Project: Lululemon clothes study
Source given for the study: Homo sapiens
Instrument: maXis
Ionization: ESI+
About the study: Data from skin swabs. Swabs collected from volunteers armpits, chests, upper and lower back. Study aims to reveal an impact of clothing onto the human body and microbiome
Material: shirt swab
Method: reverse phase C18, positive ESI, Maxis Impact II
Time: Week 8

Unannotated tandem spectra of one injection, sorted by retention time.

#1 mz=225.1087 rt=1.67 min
        n       m/z      相対強度
-----------------------------
        1  143.0692        30
        2  169.0518        22
        3  173.9285        27
        4  193.0507        25
        5  193.0811        24
        6  207.0705        18
        7  225.1074       100

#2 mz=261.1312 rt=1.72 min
        n       m/z      相対強度
-----------------------------
        1  128.0682         9
        2  130.0864        14
        3  142.9455        14
        4  143.1051        11
        5  173.0919        16
        6  175.0230         8
        7  208.1124        13
        8  227.0041         9
        9  227.1212        13
       10  235.0617        10
       11  244.0618         9
       12  245.0646         6
       13  246.1788        13
       14  254.1063        12
       15  258.0324        10
       16  261.1296       100

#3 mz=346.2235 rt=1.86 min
        n       m/z      相対強度
-----------------------------
        1  102.0925        55
        2  129.0936        14
        3  134.0480        14
        4  166.1416        21
        5  167.0309        13
        6  168.1007        20
        7  180.1049        14
        8  181.0871        18
        9  183.0972        14
       10  184.0605        21
       11  200.1012        15
       12  201.0432        19
       13  203.0331        14
       14  223.0938        17
       15  224.0765        12
       16  247.0862        20
       17  249.0497        21
       18  303.0781        13
       19  318.0168        13
       20  323.1620        21
       21  337.7140        21
       22  346.2214       100

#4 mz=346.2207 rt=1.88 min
        n       m/z      相対強度
-----------------------------
        1   81.0710        17
        2   94.0640        25
        3  102.0901        78
        4  106.1306        22
        5  123.1138        18
        6  124.1191        26
        7  125.0816        16
        8  131.9212        22
        9  145.0460        32
       10  165.0035        23
       11  167.1052        26
       12  181.1350        19
       13  184.1721        27
       14  185.0856        22
       15  197.0783        32
       16  205.0952        23
       17  207.0535        18
       18  213.1004        16
       19  239.0753        26
       20  261.0095        18
       21  269.0986        18
       22  346.2207       100

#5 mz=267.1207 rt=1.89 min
        n       m/z      相対強度
-----------------------------
        1  143.0026        24
        2  154.9817        23
        3  170.9552        26
        4  183.1131        21
        5  209.0816        17
        6  219.1018        16
        7  220.0756        24
        8  231.1212        17
        9  239.0999        19
       10  246.1006         8
       11  249.0743        20
       12  249.1500        19
       13  267.1190       100

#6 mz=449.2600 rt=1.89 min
        n       m/z      相対強度
-----------------------------
        1  139.0297        18
        2  157.0263        22
        3  210.1484        21
        4  215.0702        19
        5  227.0551        25
        6  235.0616        20
        7  247.0951        27
        8  249.1572       100
        9  250.1504        20
       10  251.1203        19
       11  263.0888        26
       12  267.0867        20
       13  276.0722        17
       14  307.0393        18
       15  307.1335        36
       16  335.0105        20
       17  337.1024        18
       18  378.1004        17
       19  401.0772        22
       20  413.1556        20
       21  429.1593        21
       22  430.2119        19

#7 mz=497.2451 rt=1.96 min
        n       m/z      相対強度
-----------------------------
        1  101.0698         4
        2  151.0480         4
        3  169.0885         3
        4  170.0403         4
        5  194.0404         4
        6  211.0751         4
        7  223.0930         4
        8  225.1151         4
        9  241.3011         5
       10  251.1048         5
       11  253.0806         4
       12  257.1450         4
       13  279.1329        11
       14  283.1502         5
       15  294.1447         5
       16  297.1425       100
       17  298.1458        21
       18  299.1448         6
       19  300.1536         4
       20  319.1222         4
       21  341.0967         4
       22  449.1871         4

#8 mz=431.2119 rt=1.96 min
        n       m/z      相対強度
-----------------------------
        1  101.0738        39
        2  111.0802        21
        3  130.0471        28
        4  183.0424        38
        5  201.0515        36
        6  212.1513        22
        7  219.0620        26
        8  230.1176        24
        9  240.1205        22
       10  257.1488       100
       11  258.1580        28
       12  258.2696        23
       13  259.1523        26
       14  268.0949        28
       15  275.1599        68
       16  275.2396        29
       17  276.1687        22
       18  294.1351        22
       19  313.0361        23
       20  366.1654        22
       21  373.1079        43
       22  399.0903        25

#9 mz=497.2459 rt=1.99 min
        n       m/z      相対強度
-----------------------------
        1  123.0567         4
        2  169.0553         5
        3  194.0404         5
        4  211.0685         4
        5  221.0373         5
        6  223.1001         5
        7  234.0830         4
        8  252.1151         5
        9  262.1470         5
       10  269.0978         4
       11  280.1217         6
       12  291.1297         5
       13  297.1057        18
       14  297.1429       100
       15  298.1464        11
       16  299.1487         5
       17  306.9632         4
       18  316.1303         4
       19  337.0812         5
       20  369.0597         5
       21  394.1763         5
       22  417.6823         6

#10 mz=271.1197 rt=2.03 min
        n       m/z      相対強度
-----------------------------
        1   97.8937        13
        2  125.0616        11
        3  125.0928        12
        4  139.0439        14
        5  166.0643        13
        6  167.1053        11
        7  169.0624        13
        8  184.0711        10
        9  189.0159        13
       10  209.0701        11
       11  209.1162        11
       12  212.0756        15
       13  215.0762        15
       14  217.0345        11
       15  228.1108        12
       16  229.1003        10
       17  231.0456        13
       18  237.0045        15
       19  245.0272        12
       20  254.1095        11
       21  269.1739        13
       22  271.1188       100

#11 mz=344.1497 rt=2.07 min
        n       m/z      相対強度
-----------------------------
        1  127.0357        24
        2  155.0734        16
        3  163.0777        32
        4  164.0787        14
        5  165.0659        19
        6  177.0468        14
        7  181.0529        16
        8  182.0474        29
        9  193.0441        15
       10  201.0709        16
       11  211.0751        54
       12  223.0695        15
       13  235.0737        18
       14  235.1105        16
       15  255.0530        19
       16  263.1032        15
       17  271.1110        19
       18  285.1108        47
       19  291.0914        17
       20  308.1358        16
       21  329.1675        15
       22  344.1471       100

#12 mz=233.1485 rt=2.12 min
        n       m/z      相対強度
-----------------------------
        1   93.0720        17
        2  103.0493        12
        3  114.9330        19
        4  127.1122        23
        5  139.0791        16
        6  154.1252        46
        7  162.0952        20
        8  181.0172        20
        9  187.1205        18
       10  197.1064        10
       11  216.0531        20
       12  217.1020        17
       13  218.1449         6
       14  233.1498       100
